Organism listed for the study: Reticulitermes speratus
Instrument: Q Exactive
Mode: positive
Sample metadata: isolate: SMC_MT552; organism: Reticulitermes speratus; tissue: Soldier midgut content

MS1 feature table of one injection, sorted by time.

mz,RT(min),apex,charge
237.1849,2.76,9.9e4,-
511.8297,2.76,8.4e4,-
287.2381,2.76,3.5e4,-
257.1899,2.76,3.1e4,-
279.9819,2.76,2.7e4,-
224.0117,2.76,2.5e4,-
394.8374,2.76,2.4e4,-
233.1535,2.76,2.4e4,-
311.9299,2.76,2.3e4,-
341.8832,2.76,2.3e4,-
546.8816,2.76,2.3e4,-
359.9469,2.79,7.2e4,-
468.3044,2.79,7.2e4,-
304.2927,2.79,4.8e4,-
251.2004,2.79,4.1e4,-
335.9719,2.79,3.4e4,-
316.9410,2.79,3.4e4,-
476.3069,2.79,3.3e4,-
284.9356,2.79,2.8e4,-
832.2409,2.79,2.6e4,-
398.8320,2.79,2.4e4,-
225.1487,2.79,2.2e4,-
242.0348,2.83,1.2e5,-
686.2019,2.83,5.5e4,-
401.2619,2.83,5.1e4,-
357.2359,2.83,4.5e4,-
227.2005,2.83,2.7e4,-
300.2778,2.83,2.6e4,-
425.9145,2.83,2.5e4,-
330.0085,2.83,2.3e4,-
244.1908,2.83,2.2e4,-
354.9320,2.86,4.0e4,-
330.0727,2.86,3.5e4,-
240.9302,2.86,2.3e4,-
303.1783,2.86,2.3e4,-
308.0906,2.89,1.0e5,-
1080.6427,2.89,5.5e4,2
1476.4807,2.89,5.2e4,-
373.9629,2.89,4.4e4,-
740.4640,2.89,3.9e4,-
